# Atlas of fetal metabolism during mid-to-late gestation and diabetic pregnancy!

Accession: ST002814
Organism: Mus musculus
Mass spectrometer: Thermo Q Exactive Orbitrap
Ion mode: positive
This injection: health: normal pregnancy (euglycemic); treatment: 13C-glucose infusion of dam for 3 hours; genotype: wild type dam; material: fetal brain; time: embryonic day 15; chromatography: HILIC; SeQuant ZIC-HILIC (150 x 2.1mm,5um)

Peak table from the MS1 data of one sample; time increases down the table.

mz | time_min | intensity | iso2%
117.066 | 20.39 | 5.9e3 | -
187.096 | 20.39 | 4.8e3 | -
168.946 | 20.45 | 3.8e4 | -
163.029 | 20.45 | 2.7e4 | -
186.045 | 20.45 | 5.0e3 | -
308.090 | 20.45 | 4.0e3 | -
103.087 | 20.45 | 4.0e3 | -
318.938 | 20.45 | 3.8e3 | -
212.125 | 20.51 | 2.4e4 | -
184.961 | 20.51 | 7.1e3 | -
262.937 | 20.51 | 6.6e3 | -
91.054 | 20.51 | 3.9e3 | -
340.915 | 20.57 | 2.0e4 | -
187.107 | 20.57 | 4.6e3 | -
226.097 | 20.57 | 4.2e3 | -
189.148 | 20.57 | 4.0e3 | -
432.886 | 20.57 | 3.7e3 | -
198.001 | 20.63 | 3.5e4 | -
374.902 | 20.63 | 2.6e4 | -
422.863 | 20.63 | 9.6e3 | -
406.886 | 20.63 | 7.1e3 | -
116.107 | 20.63 | 3.9e3 | -
218.110 | 20.63 | 3.8e3 | -
180.086 | 20.68 | 5.5e3 | -
278.927 | 20.68 | 5.0e3 | -
220.925 | 20.68 | 5.0e3 | -
171.089 | 20.68 | 4.7e3 | -
161.050 | 20.68 | 4.3e3 | -
212.063 | 20.74 | 5.0e4 | -
296.925 | 20.74 | 2.5e4 | -
218.948 | 20.74 | 1.8e4 | -
212.138 | 20.74 | 1.4e4 | -
140.021 | 20.74 | 5.9e3 | -
292.907 | 20.74 | 5.1e3 | -
204.159 | 20.74 | 4.8e3 | -
213.016 | 20.74 | 4.1e3 | -
121.973 | 20.74 | 4.0e3 | -
171.149 | 20.80 | 2.2e5 | -
164.067 | 20.80 | 1.1e5 | -
212.175 | 20.80 | 6.6e4 | -
219.982 | 20.80 | 3.2e4 | -
180.044 | 20.80 | 2.6e4 | -
321.912 | 20.80 | 5.8e3 | -
458.884 | 20.80 | 5.4e3 | -
260.912 | 20.80 | 4.7e3 | -
199.014 | 20.80 | 4.7e3 | -
421.321 | 20.80 | 4.2e3 | -
169.086 | 20.80 | 3.8e3 | -
206.943 | 20.85 | 7.1e3 | -
275.977 | 20.85 | 5.3e3 | -
296.917 | 20.85 | 5.3e3 | -
423.182 | 20.85 | 4.1e3 | -
212.091 | 20.92 | 1.0e5 | -
212.014 | 20.92 | 5.7e4 | -
257.153 | 20.92 | 3.9e4 | -
274.936 | 20.92 | 5.0e3 | -
288.195 | 20.92 | 4.7e3 | -
250.933 | 20.92 | 4.6e3 | -
239.932 | 20.92 | 4.5e3 | -
271.226 | 20.92 | 4.2e3 | -
297.959 | 20.98 | 3.1e4 | -
180.003 | 20.98 | 7.4e3 | -
437.898 | 20.98 | 7.3e3 | -
419.892 | 20.98 | 5.6e3 | -
445.164 | 20.98 | 5.0e3 | -
300.201 | 20.98 | 4.6e3 | -
185.153 | 20.98 | 3.9e3 | -
378.900 | 21.03 | 2.0e4 | -
362.897 | 21.03 | 9.4e3 | -
384.904 | 21.03 | 7.2e3 | -
106.972 | 21.03 | 6.6e3 | -
134.081 | 21.03 | 5.5e3 | -
206.139 | 21.03 | 3.7e3 | -
120.024 | 21.09 | 1.6e4 | -
202.068 | 21.09 | 8.7e3 | -
359.921 | 21.09 | 8.6e3 | -
419.914 | 21.09 | 6.7e3 | -
219.971 | 21.09 | 5.7e3 | -
142.052 | 21.09 | 5.4e3 | -
244.933 | 21.09 | 3.9e3 | -
200.164 | 21.09 | 3.6e3 | -
228.950 | 21.15 | 8.0e3 | -
299.956 | 21.15 | 4.6e3 | -
127.075 | 21.21 | 4.4e3 | -
189.123 | 21.21 | 3.8e3 | -
212.103 | 21.27 | 4.2e4 | -
140.971 | 21.27 | 2.2e4 | -
222.946 | 21.27 | 7.5e3 | -
203.006 | 21.27 | 7.4e3 | -
223.980 | 21.27 | 5.3e3 | -
100.025 | 21.27 | 4.7e3 | -
233.967 | 21.32 | 1.8e4 | -
240.048 | 21.32 | 7.2e3 | -
316.990 | 21.32 | 5.3e3 | -
331.001 | 21.32 | 4.2e3 | -
471.882 | 21.32 | 3.9e3 | -
212.075 | 21.39 | 9.9e3 | -
445.054 | 21.39 | 4.6e3 | -
134.045 | 21.39 | 4.0e3 | -
80.025 | 21.44 | 4.5e3 | -
271.090 | 21.44 | 4.1e3 | -
212.115 | 21.50 | 1.2e4 | -
280.983 | 21.50 | 5.9e3 | -
216.123 | 21.50 | 4.8e3 | -
253.147 | 21.50 | 4.4e3 | -
205.118 | 21.50 | 4.3e3 | -
281.970 | 21.50 | 4.2e3 | -
262.124 | 21.50 | 4.1e3 | -
142.948 | 21.56 | 2.1e4 | -
257.967 | 21.56 | 6.9e3 | -
198.961 | 21.56 | 5.6e3 | -
198.016 | 21.56 | 5.1e3 | -
263.960 | 21.56 | 4.4e3 | -
100.040 | 21.56 | 3.7e3 | -
212.091 | 21.62 | 1.0e5 | -
250.994 | 21.62 | 3.9e4 | -
125.038 | 21.62 | 9.8e3 | -
346.981 | 21.68 | 3.5e4 | -
274.943 | 21.68 | 1.9e4 | -
199.996 | 21.68 | 1.5e4 | -
212.117 | 21.68 | 9.2e3 | -
352.937 | 21.68 | 6.6e3 | -
282.924 | 21.68 | 5.9e3 | -
123.007 | 21.68 | 5.1e3 | -
259.962 | 21.68 | 4.7e3 | -
348.978 | 21.68 | 4.1e3 | -
331.944 | 21.68 | 4.1e3 | -
197.017 | 21.73 | 8.3e4 | -
212.012 | 21.73 | 6.2e4 | -
212.061 | 21.73 | 5.3e4 | -
212.174 | 21.73 | 5.1e4 | -
195.983 | 21.73 | 3.4e4 | -
538.838 | 21.73 | 7.3e3 | -
171.089 | 21.73 | 5.7e3 | -
421.321 | 21.73 | 4.3e3 | -
145.019 | 21.79 | 2.3e4 | -
178.968 | 21.79 | 1.2e4 | -
156.002 | 21.79 | 1.2e4 | -
223.954 | 21.79 | 4.7e3 | -
194.098 | 21.79 | 4.1e3 | -
104.059 | 21.79 | 3.7e3 | -
173.017 | 21.85 | 3.3e4 | -
251.978 | 21.85 | 2.4e4 | -
162.045 | 21.85 | 1.6e4 | -
157.028 | 21.85 | 1.2e4 | -
138.070 | 21.85 | 7.4e3 | -
164.091 | 21.85 | 7.3e3 | -
375.902 | 21.85 | 4.5e3 | -
200.950 | 21.85 | 4.0e3 | -
355.946 | 21.85 | 3.9e3 | -
275.956 | 21.90 | 4.9e3 | -
335.906 | 21.90 | 4.7e3 | -
541.042 | 21.90 | 3.6e3 | -
185.154 | 21.90 | 3.6e3 | -
212.126 | 21.96 | 4.3e4 | -
196.967 | 21.96 | 1.2e4 | -
124.041 | 21.96 | 8.9e3 | -
143.030 | 21.96 | 7.5e3 | -
203.993 | 21.96 | 7.0e3 | -
325.960 | 21.96 | 6.0e3 | -
360.901 | 21.96 | 5.5e3 | -
468.242 | 21.96 | 5.1e3 | -
118.101 | 21.96 | 5.1e3 | -
182.023 | 22.02 | 6.2e4 | -
212.129 | 22.02 | 5.4e4 | -
274.993 | 22.02 | 2.9e4 | -
142.005 | 22.02 | 2.1e4 | -
269.004 | 22.02 | 1.8e4 | -
216.048 | 22.02 | 1.4e4 | -
215.973 | 22.02 | 1.1e4 | -
256.983 | 22.02 | 7.7e3 | -
220.177 | 22.02 | 6.3e3 | -
201.123 | 22.02 | 4.8e3 | -
415.915 | 22.02 | 4.6e3 | -
82.014 | 22.02 | 4.6e3 | -
462.882 | 22.02 | 4.4e3 | -
279.093 | 22.02 | 4.2e3 | -
119.040 | 22.08 | 1.3e5 | -
139.018 | 22.08 | 1.2e5 | -
212.177 | 22.08 | 6.9e4 | -
273.959 | 22.08 | 6.3e4 | -
121.019 | 22.08 | 3.0e4 | -
95.040 | 22.08 | 1.5e4 | -
403.937 | 22.08 | 9.6e3 | -
102.013 | 22.08 | 7.6e3 | -
188.024 | 22.08 | 7.5e3 | -
218.984 | 22.08 | 6.0e3 | -
118.006 | 22.08 | 5.7e3 | -
104.099 | 22.08 | 4.9e3 | -
174.076 | 22.08 | 4.3e3 | -
169.086 | 22.08 | 4.1e3 | -
138.055 | 22.08 | 3.8e3 | -
154.086 | 22.08 | 3.7e3 | -
260.943 | 22.08 | 3.7e3 | -
418.892 | 22.14 | 2.4e4 | -
247.982 | 22.14 | 1.2e4 | -
337.940 | 22.14 | 7.6e3 | -
143.048 | 22.14 | 7.3e3 | -
159.007 | 22.14 | 7.1e3 | -
251.993 | 22.14 | 4.9e3 | -
